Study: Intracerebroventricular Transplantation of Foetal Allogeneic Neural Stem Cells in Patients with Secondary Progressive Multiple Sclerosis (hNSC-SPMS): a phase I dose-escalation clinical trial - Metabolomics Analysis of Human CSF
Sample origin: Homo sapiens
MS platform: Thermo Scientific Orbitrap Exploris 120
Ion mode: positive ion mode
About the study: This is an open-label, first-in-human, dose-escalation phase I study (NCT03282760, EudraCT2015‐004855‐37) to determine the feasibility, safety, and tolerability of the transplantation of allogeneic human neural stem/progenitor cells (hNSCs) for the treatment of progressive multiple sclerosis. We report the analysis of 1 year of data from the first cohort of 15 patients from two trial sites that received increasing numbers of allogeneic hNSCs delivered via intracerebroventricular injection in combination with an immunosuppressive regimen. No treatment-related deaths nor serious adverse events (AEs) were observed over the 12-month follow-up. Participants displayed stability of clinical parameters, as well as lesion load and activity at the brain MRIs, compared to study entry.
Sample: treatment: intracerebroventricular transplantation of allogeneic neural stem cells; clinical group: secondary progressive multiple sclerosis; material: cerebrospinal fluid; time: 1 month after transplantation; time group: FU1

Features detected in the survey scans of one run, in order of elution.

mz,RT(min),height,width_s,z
159.1128,0.71,1.2e5,1,-
192.0243,0.71,1.1e5,1,-
220.0689,0.71,1.1e5,2,-
133.0496,0.71,1.1e5,2,-
157.0131,0.71,1.1e5,2,-
190.0710,0.71,8.1e4,1,-
384.1148,0.71,7.2e5,1,-
232.1543,0.71,6.2e5,1,-
159.0277,0.71,6.1e5,1,-
148.0605,0.71,5.8e5,1,-
148.0427,0.71,4.7e5,1,-
153.0659,0.71,4.4e5,1,-
260.1064,0.71,3.9e5,1,-
153.0407,0.71,3.8e5,1,-
151.0965,0.71,3.5e5,1,-
242.9824,0.71,2.8e5,1,-
175.0477,0.71,2.0e5,1,-
219.0839,0.71,1.9e5,1,-
108.0810,0.71,1.9e5,1,-
263.0164,0.71,1.9e5,2,-
115.0504,0.71,1.8e5,1,-
146.0812,0.71,1.7e5,2,-
106.0501,0.71,1.5e5,1,-
113.0347,0.71,1.3e5,1,-
188.0352,0.71,1.2e5,1,-
129.0547,0.71,1.2e5,2,-
152.0706,0.71,1.0e5,1,-
277.0320,0.71,1.0e5,2,-
143.0336,0.71,9.9e4,7,-
165.0134,0.71,9.0e4,1,-
176.0658,0.71,8.8e4,2,-
172.0402,0.71,8.4e4,2,-
362.2255,0.71,7.2e4,10,-
125.0711,0.71,7.1e4,6,-
175.0899,0.71,6.8e4,67,-
199.1805,0.71,6.7e4,53,-
100.0395,0.71,5.5e4,4,-
181.0529,0.72,5.2e5,1,-
250.0379,0.72,5.0e5,1,-
94.0653,0.72,3.0e5,1,-
102.0552,0.72,2.4e5,68,-
299.2581,0.72,2.1e5,67,-
171.1492,0.72,1.8e5,68,-
272.0199,0.72,1.6e5,1,-
253.2162,0.72,1.2e5,67,-
634.1508,0.72,6.3e4,2,-
135.0029,0.72,5.5e5,2,-
132.9873,0.72,4.6e5,1,-
233.9821,0.72,1.1e5,2,-
285.2424,0.72,1.0e5,67,-
231.0838,0.72,9.3e4,2,-
98.9190,0.72,4.9e4,3,-
477.1464,0.73,3.0e5,10,1
210.0501,0.73,1.0e5,2,-
183.0864,0.73,7.5e4,2,-
373.0248,0.73,5.7e4,1,-
265.0231,0.73,5.4e4,2,-
308.8787,0.73,5.0e4,1,-
256.8207,0.73,3.3e5,5,-
372.7380,0.73,1.1e5,5,-
156.0421,0.73,7.2e4,2,-
561.1281,0.73,6.0e4,2,-
370.7409,0.73,5.4e4,5,-
233.0785,0.73,5.0e4,2,-
181.0718,0.74,2.7e5,5,-
426.2180,0.74,2.2e5,3,1
247.1151,0.74,1.3e5,3,-
265.9980,0.74,1.2e5,2,-
230.0213,0.74,8.3e4,2,-
312.7823,0.74,7.7e4,5,-
575.1053,0.74,6.6e4,2,-
441.1885,0.74,6.6e4,3,-
170.9698,0.74,5.7e4,4,-
158.1539,0.74,5.3e4,39,-
668.1774,0.74,6.9e4,65,-
594.1583,0.75,8.4e4,68,-
239.1489,0.75,3.6e5,4,1
240.1806,0.75,7.4e4,3,-
188.0706,0.75,5.3e4,5,-
205.0971,0.75,6.5e4,5,-
582.2075,0.75,5.0e4,4,1
185.1284,0.76,8.7e4,3,-
479.1425,0.77,7.1e4,9,-
430.6967,0.77,6.4e4,5,-
432.6937,0.77,6.6e4,5,-
236.9982,0.80,8.2e5,4,1
258.9801,0.80,3.3e5,4,1
316.9388,0.80,1.3e5,3,-
174.9534,0.80,1.3e5,8,-
131.9299,0.80,7.4e4,10,-
174.9567,0.80,1.3e5,9,-
203.9747,0.80,5.9e4,8,-
318.9359,0.80,5.1e4,3,-
172.9563,0.80,4.4e5,8,-
149.9404,0.80,5.4e4,10,-
175.9546,0.81,6.6e4,8,-
125.9864,0.82,8.8e4,62,-
82.5372,0.83,7.4e5,7,-
94.0452,0.83,2.2e5,5,-
143.0396,0.83,6.0e4,6,-
90.0084,0.83,5.5e4,2,-
105.5201,0.83,5.4e4,5,-
127.9794,0.83,6.4e4,5,-
158.9977,0.84,6.0e4,5,-
134.0393,0.84,5.2e4,5,-
99.0138,0.84,1.1e5,4,-
106.5203,0.84,5.6e4,6,-
177.0083,0.84,5.3e4,5,-
73.5318,0.84,1.4e5,6,-
110.5219,0.84,5.4e4,4,-
266.8835,0.85,5.1e4,4,-
186.0086,0.86,6.8e4,6,-
162.9927,0.86,6.8e4,6,-
149.9560,0.87,8.5e4,4,-
303.8838,0.87,6.7e4,4,-
190.9875,0.88,2.4e5,5,-
126.9717,0.88,1.7e5,5,-
170.9816,0.88,1.2e5,5,-
142.9665,0.88,1.1e5,5,-
99.0138,0.88,1.1e5,1,-
140.9958,0.88,5.5e4,16,-
186.9562,0.89,1.1e5,3,-
173.9803,0.89,8.8e4,5,-
204.1230,0.89,3.4e5,2,1
173.0420,0.89,3.8e5,2,-
211.0689,0.89,8.4e4,2,-
185.9833,0.90,1.2e5,55,-
135.0030,0.90,9.8e4,8,-
353.2663,0.90,9.0e4,16,-
217.0032,0.90,8.3e4,5,-
144.9569,0.90,6.2e4,44,-
374.0974,0.90,5.3e4,40,-
140.9872,0.90,3.1e5,4,-
230.9825,0.90,2.6e5,4,1
148.0427,0.91,4.7e5,1,-
166.0723,0.91,1.7e5,1,-
133.0319,0.91,1.6e5,1,-
283.1401,0.91,6.9e4,1,-
133.0496,0.91,6.6e4,30,-
137.5241,0.91,5.7e4,1,-
281.9224,0.91,5.2e4,3,-
407.0432,0.91,8.7e5,1,-
137.0459,0.91,7.6e5,1,-
230.9901,0.91,7.3e5,1,-
147.0288,0.91,7.1e5,1,-
175.0237,0.91,6.6e5,1,1
233.9821,0.91,6.5e5,2,1
440.9810,0.91,5.4e5,1,-
236.9982,0.91,4.7e5,2,-
193.0343,0.91,4.5e5,1,-
262.1285,0.91,4.4e5,1,-
212.0078,0.91,4.1e5,1,-
157.0132,0.91,3.7e5,1,-
247.1289,0.91,3.5e5,1,-
409.0194,0.91,2.9e5,1,-
290.9785,0.91,2.6e5,1,-
229.1547,0.91,2.5e5,1,-
393.9829,0.91,2.5e5,1,-
429.0252,0.91,2.4e5,1,-
139.0027,0.91,2.4e5,1,-
159.0277,0.91,2.3e5,1,-
291.9761,0.91,2.2e5,1,-
152.0473,0.91,2.2e5,9,-
145.5128,0.91,2.1e5,1,-
205.0287,0.91,1.9e5,2,-
291.9876,0.91,1.9e5,1,-
313.0643,0.91,1.4e5,1,-
307.0240,0.91,1.4e5,1,-
275.0087,0.91,1.3e5,2,-
154.5181,0.91,1.2e5,1,-
224.1281,0.91,1.1e5,4,-
291.0822,0.91,1.1e5,1,-
90.0551,0.91,1.0e5,14,-
201.9558,0.91,1.0e5,2,-
251.9927,0.91,1.0e5,2,-
125.0711,0.91,9.9e4,1,-
157.0208,0.91,9.6e4,1,-
303.2530,0.91,9.2e4,61,-
174.0341,0.91,8.7e4,2,-
328.9834,0.91,8.0e4,1,-
305.9673,0.91,7.7e4,1,-
261.0091,0.91,7.5e4,1,-
205.9872,0.91,7.5e4,2,-
123.0554,0.91,7.4e4,2,-
334.9656,0.91,7.0e4,1,-
284.1340,0.91,6.7e4,1,-
333.9821,0.91,6.5e4,1,-
294.9595,0.91,6.5e4,1,-
286.9831,0.91,6.5e4,1,-
285.9848,0.91,6.2e4,1,-
476.3219,0.91,6.2e4,2,-
495.9315,0.91,5.7e4,1,-
262.9977,0.91,5.3e4,2,-
176.0281,0.91,5.2e4,1,-
120.0890,0.91,5.0e4,59,-
313.2738,0.92,7.6e5,68,-
74.0600,0.92,5.3e5,2,-
241.1547,0.92,2.5e5,1,-
219.9664,0.92,2.4e5,2,-
129.0524,0.92,2.2e5,1,-
